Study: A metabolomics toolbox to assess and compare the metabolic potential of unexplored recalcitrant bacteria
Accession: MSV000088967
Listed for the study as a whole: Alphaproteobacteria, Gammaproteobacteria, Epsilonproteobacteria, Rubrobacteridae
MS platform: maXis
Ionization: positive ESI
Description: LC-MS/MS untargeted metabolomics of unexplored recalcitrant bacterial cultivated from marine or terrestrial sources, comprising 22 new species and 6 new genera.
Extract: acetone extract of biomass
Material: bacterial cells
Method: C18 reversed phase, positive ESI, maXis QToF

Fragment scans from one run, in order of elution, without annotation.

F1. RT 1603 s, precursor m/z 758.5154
Ion m/z:
309.2794 758.5147
RA:
2 100

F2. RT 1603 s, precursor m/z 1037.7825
Ion m/z:
727.4938 728.4988 755.5267 756.5302 758.5159 827.5473 841.5629 1037.7830
RA:
1 1 2 1 1 1 1 100

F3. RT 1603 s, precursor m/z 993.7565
Ion m/z:
683.4711 711.5034 758.5144 759.0156 759.5182 993.7567
RA:
1 1 2 2 1 100

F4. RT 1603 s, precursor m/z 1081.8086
Ion m/z:
489.2673 758.5139 759.0166 759.5182 771.5223 772.5270 799.5522 800.5545 871.5724 885.5903 1011.7637 1081.8090
RA:
1 1 1 1 3 1 3 1 1 1 1 100

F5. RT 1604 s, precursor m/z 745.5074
Ion m/z:
283.2635 309.2794 743.5003 745.5065
RA:
1 3 1 100

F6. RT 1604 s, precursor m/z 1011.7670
Ion m/z:
226.9513 727.4979 729.5099 730.5161 758.5145 759.0186 1009.7458 1011.7666
RA:
1 1 1 1 1 1 2 100

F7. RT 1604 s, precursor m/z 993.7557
Ion m/z:
683.4705 711.5001 758.5156 759.0166 759.5201 783.5242 797.5346 993.7568
RA:
1 1 2 2 1 1 1 100

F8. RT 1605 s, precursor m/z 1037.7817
Ion m/z:
727.4943 755.5270 756.5282 758.5186 827.5457 1037.7826
RA:
2 1 1 1 1 100

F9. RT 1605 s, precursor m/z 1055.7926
Ion m/z:
745.5065 771.5226 772.5276 773.5355 774.5393 1053.7675 1055.7936
RA:
1 2 1 2 1 1 100

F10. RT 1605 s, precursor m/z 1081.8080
Ion m/z:
489.2665 727.4960 758.5156 759.0187 771.5218 772.5284 799.5530 800.5567 843.5472 871.5761 885.5897 1011.7658 1012.7674 1081.8096
RA:
1 1 1 1 4 1 2 1 1 1 1 1 1 100

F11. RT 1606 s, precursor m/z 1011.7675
Ion m/z:
727.4955 729.5106 730.5172 801.5327 1009.7408 1011.7671
RA:
1 1 1 1 1 100

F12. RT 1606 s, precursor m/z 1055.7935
Ion m/z:
771.5232 772.5259 773.5385 774.5409 1053.7665 1055.7944
RA:
2 1 2 1 1 100

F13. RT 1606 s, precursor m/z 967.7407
Ion m/z:
683.4669 685.4861 745.5044 746.0081 758.5120 759.0146 965.7237 967.7407
RA:
1 1 1 1 1 1 1 100

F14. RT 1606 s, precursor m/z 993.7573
Ion m/z:
683.4702 711.5037 758.5131 759.0182 993.7568
RA:
1 1 1 1 100

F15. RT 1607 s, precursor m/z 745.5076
Ion m/z:
283.2639 309.2802 743.5048 745.5074
RA:
1 1 1 100

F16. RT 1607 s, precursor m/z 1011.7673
Ion m/z:
727.4951 728.5002 729.5107 730.5176 1009.7485 1011.7676
RA:
1 1 1 1 1 100

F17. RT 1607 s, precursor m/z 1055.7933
Ion m/z:
771.5211 772.5273 773.5375 774.5404 845.5569 1053.7705 1055.7931
RA:
2 1 2 1 1 1 100

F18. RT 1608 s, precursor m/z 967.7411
Ion m/z:
758.5152 965.7177 967.7413
RA:
1 1 100

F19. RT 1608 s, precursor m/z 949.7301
Ion m/z:
596.4255 745.5072 758.5159 759.0178 759.5211 949.7314
RA:
1 1 1 1 1 100

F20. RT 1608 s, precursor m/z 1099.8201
Ion m/z:
533.2952 815.5468 816.5494 817.5640 818.5648 819.5673 889.5831 1097.8018 1099.8197
RA:
1 3 2 3 2 1 1 1 100

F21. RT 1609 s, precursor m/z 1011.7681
Ion m/z:
727.4959 729.5107 1011.7678
RA:
1 1 100

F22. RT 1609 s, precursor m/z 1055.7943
Ion m/z:
771.5211 772.5268 773.5374 774.5402 845.5590 1055.7935
RA:
2 1 2 1 1 100

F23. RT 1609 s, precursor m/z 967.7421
Ion m/z:
685.4847 965.7251 967.7413
RA:
1 1 100

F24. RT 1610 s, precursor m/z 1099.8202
Ion m/z:
815.5490 816.5517 817.5634 818.5674 889.5848 903.5976 1097.8004 1099.8206
RA:
4 2 5 2 1 1 1 100

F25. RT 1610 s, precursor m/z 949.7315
Ion m/z:
949.7310
RA:
100

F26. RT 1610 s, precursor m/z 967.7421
Ion m/z:
683.4708 685.4856 967.7424
RA:
1 1 100

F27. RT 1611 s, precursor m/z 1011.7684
Ion m/z:
727.4962 728.4991 729.5095 730.5172 801.5343 1011.7676
RA:
1 1 1 1 1 100

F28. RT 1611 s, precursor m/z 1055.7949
Ion m/z:
771.5210 772.5237 773.5367 774.5397 845.5585 1055.7926
RA:
2 1 2 1 1 100

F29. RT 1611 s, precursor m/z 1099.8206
Ion m/z:
815.5472 816.5496 817.5646 818.5658 889.5834 1099.8201
RA:
4 2 4 2 1 100

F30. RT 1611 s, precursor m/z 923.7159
Ion m/z:
921.6942 923.7144
RA:
1 100

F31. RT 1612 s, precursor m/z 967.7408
Ion m/z:
685.4849 967.7402
RA:
1 100

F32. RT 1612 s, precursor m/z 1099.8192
Ion m/z:
815.5508 816.5529 817.5633 818.5668 889.5862 1099.8196
RA:
3 2 4 2 1 100

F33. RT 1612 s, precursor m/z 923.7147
Ion m/z:
921.7023 923.7151
RA:
1 100

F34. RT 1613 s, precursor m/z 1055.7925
Ion m/z:
771.5209 772.5248 773.5372 774.5416 845.5585 1055.7942
RA:
3 1 3 1 1 100

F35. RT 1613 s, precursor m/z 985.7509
Ion m/z:
983.6572 983.7173 985.7518
RA:
1 6 100

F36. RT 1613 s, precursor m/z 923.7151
Ion m/z:
921.6951 923.7148
RA:
1 100

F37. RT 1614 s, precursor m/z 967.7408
Ion m/z:
683.4721 685.4846 967.7418
RA:
1 1 100

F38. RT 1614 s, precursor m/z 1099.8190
Ion m/z:
533.2927 815.5485 816.5510 817.5638 818.5670 819.5697 889.5853 890.5880 903.6008 1099.8206
RA:
1 4 2 5 2 1 1 1 1 100

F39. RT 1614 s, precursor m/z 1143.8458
Ion m/z:
859.5743 860.5773 861.5911 862.5936 863.5938 933.6094 1141.8270 1143.8455
RA:
3 2 5 2 1 1 1 100

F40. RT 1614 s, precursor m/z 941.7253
Ion m/z:
583.4164 583.9211 939.6935 941.7256
RA:
4 2 3 100

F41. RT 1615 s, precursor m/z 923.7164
Ion m/z:
641.4597 923.7154
RA:
1 100

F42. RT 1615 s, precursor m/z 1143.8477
Ion m/z:
859.5751 860.5763 861.5891 862.5903 933.6108 1143.8461
RA:
4 1 5 2 1 100

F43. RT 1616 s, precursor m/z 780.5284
Ion m/z:
309.2799 741.5018 742.5013 746.0075 778.0568 778.5560 780.5288
RA:
1 1 1 1 1 1 100

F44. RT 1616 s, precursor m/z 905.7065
Ion m/z:
90.9771 226.9522 905.7050
RA:
1 1 100

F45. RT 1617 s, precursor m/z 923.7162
Ion m/z:
641.4566 923.7158
RA:
1 100

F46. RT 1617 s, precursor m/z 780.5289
Ion m/z:
309.2793 741.4963 778.0544 780.5279
RA:
1 1 1 100

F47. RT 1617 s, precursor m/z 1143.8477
Ion m/z:
577.3204 859.5756 860.5814 861.5913 862.5922 863.5948 933.6111 934.6187 947.6271 1143.8467
RA:
1 5 2 6 3 1 1 1 1 100

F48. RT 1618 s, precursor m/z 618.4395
Ion m/z:
583.4182 583.9199 584.4224 618.4386
RA:
6 4 1 100

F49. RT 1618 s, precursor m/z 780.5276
Ion m/z:
309.2801 741.5007 780.5283
RA:
1 1 100

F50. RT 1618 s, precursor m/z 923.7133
Ion m/z:
923.7158
RA:
100

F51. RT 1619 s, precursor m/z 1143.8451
Ion m/z:
577.3214 859.5757 860.5795 861.5902 862.5923 863.5981 947.6239 1141.8324 1143.8467
RA:
1 4 2 5 2 1 1 1 100

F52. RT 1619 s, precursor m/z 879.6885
Ion m/z:
90.9768 226.9519 780.5278 781.0285 781.5303 877.5842 877.6727 879.6885
RA:
1 1 7 6 2 1 1 100

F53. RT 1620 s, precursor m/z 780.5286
Ion m/z:
309.2799 741.4983 780.5289
RA:
2 1 100

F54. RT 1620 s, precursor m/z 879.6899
Ion m/z:
90.9765 226.9524 362.9271 780.5275 781.0290 781.5306 877.5878 879.6887
RA:
1 1 1 6 4 2 1 100

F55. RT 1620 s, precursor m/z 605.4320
Ion m/z:
129.9878 226.9523 265.9619 605.4316
RA:
1 1 2 100

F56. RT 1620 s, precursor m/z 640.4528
Ion m/z:
605.4321 605.9328 606.4338 640.4516
RA:
5 3 2 100

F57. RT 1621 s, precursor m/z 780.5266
Ion m/z:
309.2793 780.5282
RA:
1 100

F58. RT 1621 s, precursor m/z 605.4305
Ion m/z:
129.9879 226.9518 265.9624 605.4314
RA:
1 1 2 100

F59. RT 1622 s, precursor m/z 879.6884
Ion m/z:
90.9763 226.9521 780.5283 781.0293 781.5319 879.6887
RA:
1 1 5 3 1 100

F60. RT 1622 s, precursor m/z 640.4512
Ion m/z:
605.4304 605.9320 606.4348 640.4515
RA:
3 2 1 100

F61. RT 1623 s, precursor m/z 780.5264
Ion m/z:
309.2794 780.5288
RA:
2 100

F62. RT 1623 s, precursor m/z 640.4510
Ion m/z:
605.4324 605.9340 606.4351 640.4526
RA:
3 3 1 100

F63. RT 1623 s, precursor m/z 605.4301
Ion m/z:
90.9766 226.9519 265.9631 605.4314
RA:
1 1 2 100

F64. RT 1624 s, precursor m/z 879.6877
Ion m/z:
226.9517 362.9258 780.5289 781.0311 781.5307 877.5864 879.6903
RA:
1 1 4 3 1 1 100

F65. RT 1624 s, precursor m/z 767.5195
Ion m/z:
226.9527 283.2635 309.2792 767.5221
RA:
1 1 1 100

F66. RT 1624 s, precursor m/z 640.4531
Ion m/z:
605.4312 605.9326 606.4327 640.4529
RA:
3 2 1 100

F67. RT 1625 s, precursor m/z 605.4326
Ion m/z:
226.9515 265.9626 605.4310
RA:
1 1 100

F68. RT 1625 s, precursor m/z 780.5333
Ion m/z:
309.2795 741.4992 780.5287
RA:
1 1 100

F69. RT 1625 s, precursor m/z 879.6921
Ion m/z:
90.9767 226.9512 362.9264 780.5262 781.0280 781.5292 877.6705 879.6885
RA:
1 2 1 3 2 1 1 100

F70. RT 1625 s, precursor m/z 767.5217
Ion m/z:
226.9515 283.2634 309.2799 362.9280 767.5201
RA:
1 1 1 1 100

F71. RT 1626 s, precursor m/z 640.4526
Ion m/z:
605.4310 605.9327 606.4348 640.4518
RA:
3 2 1 100

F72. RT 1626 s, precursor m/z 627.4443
Ion m/z:
626.4359 626.9371 627.4433
RA:
2 1 100

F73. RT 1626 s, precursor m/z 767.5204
Ion m/z:
90.9764 283.2638 767.5200
RA:
1 1 100

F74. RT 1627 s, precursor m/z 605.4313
Ion m/z:
90.9770 129.9872 226.9516 265.9628 605.4309
RA:
1 1 1 2 100

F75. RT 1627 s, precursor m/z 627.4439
Ion m/z:
626.4366 626.9374 627.4445
RA:
1 1 100

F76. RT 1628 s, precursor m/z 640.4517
Ion m/z:
605.4304 605.9317 606.4325 640.4520
RA:
2 1 1 100

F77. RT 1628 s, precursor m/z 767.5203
Ion m/z:
226.9505 283.2644 309.2791 362.9273 767.5202
RA:
1 1 1 1 100

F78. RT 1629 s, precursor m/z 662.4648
Ion m/z:
627.4436 627.9472 628.4486 628.9492 662.4658
RA:
17 13 5 2 100

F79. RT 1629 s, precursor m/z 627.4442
Ion m/z:
626.4362 627.4434 627.7842
RA:
1 100 1

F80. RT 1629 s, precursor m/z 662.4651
Ion m/z:
627.4447 627.9457 628.4470 628.9481 662.4655
RA:
13 10 4 1 100

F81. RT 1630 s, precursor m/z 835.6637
Ion m/z:
226.9514 362.9274 767.5223 768.0221 768.5242 781.0316 802.5427 803.0420 833.0917 833.5610 833.6030 835.6635
RA:
3 2 6 7 3 3 2 3 2 3 3 100

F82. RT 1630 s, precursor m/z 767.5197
Ion m/z:
90.9771 226.9511 283.2634 362.9265 627.4446 767.5209
RA:
1 1 1 1 1 100

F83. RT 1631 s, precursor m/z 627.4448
Ion m/z:
627.4448 627.7921
RA:
100 1

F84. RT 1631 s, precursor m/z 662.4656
Ion m/z:
627.4446 627.9471 628.4481 628.9482 662.4656
RA:
10 8 3 1 100

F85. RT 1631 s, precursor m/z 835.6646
Ion m/z:
90.9767 226.9511 627.4420 662.9659 767.5198 768.0208 802.5400 803.0425 803.5441 833.0944 833.5969 834.1002 835.6630
RA:
2 2 1 1 3 2 3 2 1 2 2 2 100

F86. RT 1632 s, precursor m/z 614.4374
Ion m/z:
613.4280 614.0825 614.4367
RA:
5 2 100

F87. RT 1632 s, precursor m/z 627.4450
Ion m/z:
627.4446 627.7856
RA:
100 1

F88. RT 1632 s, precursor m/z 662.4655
Ion m/z:
627.4444 627.9457 628.4485 628.9492 662.4655
RA:
6 5 2 1 100

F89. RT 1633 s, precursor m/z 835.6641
Ion m/z:
90.9767 226.9537 627.4455 662.9689 767.5178 802.5419 803.0457 803.5462 833.0979 833.5643 833.5998 834.1011 835.6630
RA:
1 1 2 1 1 5 6 3 2 2 2 1 100

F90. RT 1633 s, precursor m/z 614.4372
Ion m/z:
613.4281 614.4365
RA:
3 100

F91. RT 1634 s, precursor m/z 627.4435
Ion m/z:
627.4444 627.7859
RA:
100 1
